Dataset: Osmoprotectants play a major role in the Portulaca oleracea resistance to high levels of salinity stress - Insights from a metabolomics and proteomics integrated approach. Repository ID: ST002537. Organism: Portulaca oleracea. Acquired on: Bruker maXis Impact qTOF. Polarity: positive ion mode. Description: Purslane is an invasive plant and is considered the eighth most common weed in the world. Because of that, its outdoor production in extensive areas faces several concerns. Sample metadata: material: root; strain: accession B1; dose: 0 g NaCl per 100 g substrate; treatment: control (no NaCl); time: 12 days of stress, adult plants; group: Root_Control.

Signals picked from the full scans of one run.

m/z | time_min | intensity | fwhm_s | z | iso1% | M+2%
373.9 | 3.66 | 1.0e3 | 20 | - | - | -
855.6 | 3.66 | 9.3e2 | 12 | - | - | -
297.2 | 3.66 | 8.2e2 | 6 | - | - | -
1013.2 | 3.66 | 1.0e3 | 4 | - | - | -
758.9 | 3.66 | 9.1e2 | 7 | - | - | -
778.2 | 3.66 | 9.1e2 | 12 | - | - | -
526.4 | 3.66 | 9.0e2 | 13 | - | - | -
720.2 | 3.66 | 8.9e2 | 12 | - | - | -
311.9 | 3.67 | 1.1e3 | 7 | - | - | -
722.5 | 3.67 | 1.0e3 | 10 | - | - | -
339.3 | 3.67 | 9.2e2 | 7 | - | - | -
295.3 | 3.68 | 1.1e3 | 9 | - | - | -
967.6 | 3.69 | 1.9e3 | 11 | 1 | 73 | -
587.5 | 3.69 | 9.6e2 | 15 | - | - | -
360.3 | 3.70 | 9.2e2 | 22 | - | - | -
793.5 | 3.71 | 1.2e3 | 8 | 1 | 76 | -
806.6 | 3.71 | 8.8e2 | 8 | - | - | -
371.3 | 3.71 | 2.3e3 | 6 | - | - | -
777.5 | 3.71 | 2.2e3 | 9 | 1 | 68 | -
662.1 | 3.72 | 9.4e2 | 4 | - | - | -
301.1 | 3.73 | 1.9e3 | 6 | - | - | -
310.9 | 3.73 | 1.6e3 | 11 | - | - | -
509.8 | 3.73 | 9.4e2 | 3 | - | - | -
330.2 | 3.75 | 8.7e2 | 21 | - | - | -
415.3 | 3.75 | 8.3e2 | 5 | - | - | -
482.4 | 3.76 | 1.1e3 | 16 | - | - | -
575.5 | 3.76 | 1.0e3 | 5 | - | - | -
746.6 | 3.76 | 8.3e2 | 5 | - | - | -
353.3 | 3.76 | 1.0e3 | 8 | - | - | -
360.3 | 3.76 | 8.5e2 | 5 | - | - | -
354.3 | 3.77 | 9.6e2 | 9 | - | - | -
440.9 | 3.77 | 9.2e2 | 26 | - | - | -
424.4 | 3.78 | 8.6e2 | 4 | - | - | -
803.6 | 3.79 | 8.5e2 | 7 | - | - | -
362.9 | 3.80 | 1.8e3 | 8 | - | - | -
430.9 | 3.80 | 8.7e2 | 6 | - | - | -
424.9 | 3.81 | 1.4e3 | 15 | - | - | -
954.7 | 3.81 | 1.0e3 | 49 | - | - | -
492.8 | 3.81 | 8.6e2 | 3 | - | - | -
483.3 | 3.81 | 8.4e2 | 7 | - | - | -
809.6 | 3.81 | 9.1e2 | 14 | - | - | -
983.7 | 3.81 | 8.9e2 | 19 | - | - | -
1013.2 | 3.81 | 8.7e2 | 5 | - | - | -
327.2 | 3.82 | 2.1e3 | 7 | - | - | -
436.3 | 3.82 | 1.1e3 | 45 | - | - | -
897.1 | 3.82 | 8.4e2 | 9 | - | - | -
758.9 | 3.82 | 8.2e2 | 6 | - | - | -
301.1 | 3.83 | 1.8e3 | 7 | - | - | -
362.9 | 3.83 | 1.5e3 | 6 | - | - | -
461.4 | 3.84 | 1.0e3 | 5 | - | - | -
498.8 | 3.84 | 8.6e2 | 5 | - | - | -
341.3 | 3.84 | 8.5e2 | 7 | - | - | -
394.3 | 3.85 | 1.5e3 | 7 | - | - | -
509.8 | 3.86 | 1.2e3 | 11 | - | - | -
896.6 | 3.86 | 9.6e2 | 36 | - | - | -
339.3 | 3.86 | 9.0e2 | 10 | - | - | -
836.6 | 3.86 | 8.7e2 | 5 | - | - | -
739.2 | 3.86 | 8.4e2 | 6 | - | - | -
285.0 | 3.87 | 1.9e3 | 43 | - | - | -
810.6 | 3.88 | 1.2e3 | 15 | - | - | -
604.8 | 3.88 | 9.2e2 | 20 | - | - | -
371.3 | 3.90 | 2.5e3 | 6 | - | - | -
816.6 | 3.90 | 1.2e3 | 7 | - | - | -
331.9 | 3.90 | 8.4e2 | 23 | - | - | -
777.9 | 3.91 | 1.1e3 | 18 | - | - | -
836.3 | 3.91 | 9.6e2 | 10 | - | - | -
301.1 | 3.92 | 1.6e3 | 3 | - | - | -
549.4 | 3.92 | 1.1e3 | 12 | - | - | -
373.9 | 3.92 | 8.8e2 | 8 | - | - | -
926.2 | 3.93 | 1.2e3 | 18 | - | - | -
739.5 | 3.93 | 9.7e2 | 20 | - | - | -
327.2 | 3.94 | 1.6e3 | 2 | - | - | -
897.1 | 3.94 | 9.9e2 | 12 | - | - | -
867.6 | 3.95 | 1.1e3 | 27 | - | - | -
324.2 | 3.95 | 9.8e2 | 22 | - | - | -
354.3 | 3.95 | 9.3e2 | 11 | - | - | -
817.3 | 3.96 | 8.8e2 | 3 | - | - | -
490.9 | 3.96 | 8.7e2 | 18 | - | - | -
526.4 | 3.96 | 8.5e2 | 8 | - | - | -
839.1 | 3.96 | 8.6e2 | 11 | - | - | -
778.6 | 3.97 | 8.5e2 | 7 | - | - | -
984.2 | 3.97 | 8.5e2 | 23 | - | - | -
313.2 | 3.98 | 8.6e2 | 9 | - | - | -
327.2 | 3.99 | 1.5e3 | 3 | - | - | -
362.9 | 3.99 | 1.2e3 | 5 | - | - | -
772.6 | 4.00 | 2.2e3 | 12 | 1 | 69 | -
307.2 | 4.00 | 2.2e3 | 3 | - | - | -
468.3 | 4.00 | 2.1e3 | 7 | - | - | -
430.9 | 4.00 | 8.2e2 | 5 | - | - | -
301.1 | 4.01 | 1.7e3 | 8 | - | - | -
432.4 | 4.01 | 1.2e3 | 3 | - | - | -
661.8 | 4.01 | 8.8e2 | 11 | - | - | -
468.4 | 4.01 | 8.8e2 | 30 | - | - | -
433.3 | 4.01 | 8.2e2 | 20 | - | - | -
310.9 | 4.01 | 1.9e3 | 25 | - | - | -
327.2 | 4.01 | 1.8e3 | 6 | - | - | -
797.9 | 4.01 | 8.7e2 | 12 | - | - | -
654.4 | 4.02 | 1.1e3 | 2 | - | - | -
397.3 | 4.02 | 8.8e2 | 9 | - | - | -
778.6 | 4.02 | 8.4e2 | 2 | - | - | -
